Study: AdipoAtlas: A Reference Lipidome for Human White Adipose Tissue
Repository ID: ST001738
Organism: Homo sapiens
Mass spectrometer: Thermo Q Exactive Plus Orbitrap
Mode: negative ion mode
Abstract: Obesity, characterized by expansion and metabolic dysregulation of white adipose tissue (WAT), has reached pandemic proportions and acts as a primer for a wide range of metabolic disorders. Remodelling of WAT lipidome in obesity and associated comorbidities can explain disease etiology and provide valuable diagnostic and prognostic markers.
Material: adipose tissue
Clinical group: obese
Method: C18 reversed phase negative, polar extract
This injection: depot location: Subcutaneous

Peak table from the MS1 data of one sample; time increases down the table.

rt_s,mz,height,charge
78,187.942,7.1e4,-
78,249.957,3.7e4,-
78,150.002,1.1e5,-
78,215.129,6.8e4,-
78,211.098,6.3e4,-
78,139.023,3.1e4,-
79,185.118,1.0e5,1
79,144.943,4.4e4,-
79,342.174,4.1e4,-
80,146.939,6.2e5,-
80,197.118,3.7e4,-
80,138.907,3.5e4,-
80,159.103,3.4e5,-
80,102.949,2.1e5,-
80,310.164,7.7e4,-
80,194.924,3.9e4,-
80,148.919,3.1e4,-
81,173.118,3.2e5,1
81,231.932,1.7e5,-
81,322.951,6.0e4,-
81,141.092,5.6e4,-
81,125.097,4.0e4,-
81,191.932,3.1e4,-
82,223.055,6.4e5,1
82,320.953,9.5e4,-
82,219.862,6.2e4,-
82,353.161,5.7e4,-
82,199.899,5.4e4,-
82,159.887,5.1e4,-
82,267.873,3.6e4,-
82,165.979,6.2e5,1
82,263.877,2.1e5,1
82,267.002,1.5e5,-
82,162.026,1.2e5,-
82,363.774,3.3e4,-
83,300.963,5.1e5,-
83,163.941,4.3e4,-
83,157.863,3.1e4,-
83,302.961,3.1e5,1
83,152.035,1.8e5,-
83,310.992,1.3e5,-
83,269.001,6.2e4,-
83,371.901,5.6e4,-
83,329.233,4.2e4,-
84,103.920,4.9e4,-
84,169.087,1.6e5,-
85,301.967,5.6e4,-
85,312.990,5.4e4,-
85,229.916,3.6e4,-
86,235.926,4.6e5,-
86,199.134,1.2e5,-
86,239.949,6.1e4,-
86,136.892,3.5e4,-
86,187.134,8.9e4,-
86,196.885,3.8e4,-
87,320.886,1.4e5,-
87,237.070,7.8e4,-
87,217.144,4.7e4,-
87,217.865,3.1e5,-
87,307.856,3.6e4,-
88,239.090,3.1e4,-
88,171.103,3.4e5,1
88,188.951,3.6e4,-
89,207.931,3.6e5,-
89,225.897,2.7e5,-
89,125.873,2.2e5,-
89,127.870,1.5e5,-
89,197.902,1.4e5,-
89,179.936,3.5e4,-
89,249.153,3.4e4,-
89,122.894,3.1e4,-
89,123.902,7.6e4,-
89,189.871,5.1e4,-
89,310.858,3.5e4,-
89,124.955,3.2e4,-
90,233.931,3.3e4,-
91,212.091,1.6e5,-
91,227.894,9.6e4,-
91,166.051,6.3e4,-
92,221.082,8.5e5,1
92,205.840,2.4e5,-
92,134.895,9.4e4,-
92,257.093,3.0e5,1
92,289.069,8.9e4,-
92,280.192,7.9e4,1
92,388.874,6.6e4,-
92,247.064,5.9e4,-
92,229.874,5.4e4,-
92,163.847,4.2e4,-
92,148.939,3.3e4,-
93,207.837,2.1e5,-
94,176.962,6.7e4,-
95,298.110,3.9e4,-
96,211.134,5.7e4,-
97,219.845,4.1e4,-
97,290.197,3.8e4,-
97,239.903,3.6e4,-
97,298.202,3.5e4,-
97,291.884,3.1e4,-
98,215.868,4.5e5,-
98,297.107,1.8e5,-
98,228.960,7.4e4,-
98,339.074,5.7e4,-
98,213.873,3.4e4,-
98,359.871,3.2e4,-
98,150.983,2.9e5,-
98,209.834,8.0e4,-
98,134.988,6.9e4,-
98,169.833,6.7e4,-
98,161.850,4.1e4,-
98,427.858,3.6e4,-
99,187.874,7.6e4,-
99,160.976,6.5e4,-
99,280.941,3.2e4,-
99,197.808,3.2e4,-
99,246.886,3.1e4,-
100,152.978,6.0e4,-
100,207.976,5.7e4,-
101,207.103,3.4e4,-
101,180.982,4.4e4,-
102,146.923,6.7e4,-
103,236.078,6.9e4,-
103,229.144,6.4e4,-
104,193.087,9.2e4,-
104,167.837,7.4e4,-
104,135.031,6.3e4,-
105,404.188,2.2e5,1
105,253.145,6.7e4,1
105,173.118,2.4e5,1
106,164.072,4.0e4,-
108,270.207,3.3e4,-
109,322.887,3.4e4,-
111,177.092,3.4e4,-
111,207.919,3.3e4,-
112,261.107,3.4e4,-
113,160.976,5.5e4,-
114,160.957,3.7e4,-
116,206.973,9.7e5,-
117,293.087,6.0e4,1
118,201.150,3.7e4,-
120,160.976,5.6e4,-
120,214.051,3.8e4,-
121,236.105,1.6e5,-
125,382.153,3.5e4,-
126,211.134,6.5e4,-
126,430.066,4.5e4,-
126,295.179,3.2e4,-
127,293.167,4.8e4,-
127,223.134,3.4e4,-
128,413.125,3.5e4,-
128,207.139,3.0e4,-
129,381.150,1.5e5,-
129,409.145,3.6e5,-
129,428.069,1.3e5,1
129,418.041,1.3e5,-
129,293.167,6.3e4,-
129,377.137,4.1e4,-
130,237.109,8.3e4,-
130,222.158,5.8e4,-
130,267.160,4.8e4,-
130,391.074,3.6e4,-
130,337.183,3.3e4,-
131,329.152,9.7e4,-
131,497.138,8.3e4,1
131,609.341,3.5e4,1
131,361.163,9.0e5,1
131,236.105,5.9e5,-
131,309.171,4.9e5,1
131,221.154,4.0e5,-
131,429.150,2.7e5,1
131,423.134,1.3e5,1
131,351.134,1.2e5,1
131,438.098,1.1e5,1
131,387.286,1.1e5,1
131,378.153,1.0e5,1
131,420.038,8.0e4,-
131,410.148,7.9e4,-
131,611.317,7.6e4,1
131,376.098,5.5e4,-
131,419.122,5.0e4,-
131,461.088,4.8e4,-
131,209.155,4.3e4,-
131,529.075,3.8e4,-
131,587.359,3.3e4,-
131,401.103,3.2e4,-
131,445.124,3.2e4,-
131,627.096,3.1e4,-
132,491.121,1.1e5,1
132,393.101,7.3e4,1
132,565.125,3.6e4,-
132,393.072,3.1e4,-
132,559.108,4.9e4,-
133,187.134,1.2e5,-
133,220.146,1.2e5,-
133,293.185,5.0e4,-
133,331.149,3.6e4,-
134,210.077,3.2e4,-
138,377.158,4.8e4,-
139,160.976,6.1e4,-
140,239.129,1.1e6,1
